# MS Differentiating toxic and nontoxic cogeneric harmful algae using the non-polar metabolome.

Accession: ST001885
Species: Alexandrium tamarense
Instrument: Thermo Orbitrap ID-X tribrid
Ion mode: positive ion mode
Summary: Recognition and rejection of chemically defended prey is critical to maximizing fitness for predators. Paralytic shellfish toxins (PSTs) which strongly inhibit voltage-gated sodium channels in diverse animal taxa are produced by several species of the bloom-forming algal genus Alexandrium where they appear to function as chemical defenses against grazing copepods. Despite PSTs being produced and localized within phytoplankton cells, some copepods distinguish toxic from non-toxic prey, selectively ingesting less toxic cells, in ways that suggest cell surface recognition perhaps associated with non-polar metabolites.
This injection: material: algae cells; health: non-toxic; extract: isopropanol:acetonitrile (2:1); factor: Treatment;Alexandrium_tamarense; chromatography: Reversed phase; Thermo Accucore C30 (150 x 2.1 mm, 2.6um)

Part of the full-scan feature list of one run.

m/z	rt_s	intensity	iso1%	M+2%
834.713	407	1.6e6	66	-
880.703	407	1.5e6	76	-
804.671	407	1.2e6	46	-
1332.913	407	7.9e5	80	-
924.729	407	6.6e5	55	-
844.645	407	6.1e5	-	-
914.635	407	5.9e5	-	-
1802.259	407	5.8e5	113	-
874.750	407	4.7e5	-	-
1850.688	407	4.7e5	-	-
918.739	408	3.3e6	52	-
959.687	408	2.5e6	53	25
1847.319	408	2.4e6	154	100
978.755	408	2.1e6	79	-
988.739	408	2.1e6	54	19
647.459	408	1.4e6	35	-
800.604	408	1.4e6	-	-
988.817	408	1.3e6	82	-
992.770	408	1.3e6	77	-
1192.932	408	1.1e6	73	-
173.448	408	1.1e6	-	-
900.729	408	1.1e6	84	-
750.559	408	9.9e5	-	-
974.723	408	9.5e5	52	-
1852.274	408	7.6e5	108	89
854.687	408	7.5e5	-	-
740.640	408	6.9e5	-	-
954.609	408	5.9e5	-	-
1823.318	408	5.4e5	83	83
948.708	408	4.3e5	76	-
858.661	408	3.1e6	56	21
915.748	408	2.9e6	30	-
854.745	408	2.7e6	58	21
508.545	408	2.1e6	38	-
857.706	408	7.9e5	-	-
1062.837	408	7.4e5	-	-
928.740	408	7.0e5	-	-
1061.834	408	6.8e5	-	-
953.605	408	5.1e5	-	-
372.319	408	4.8e5	-	-
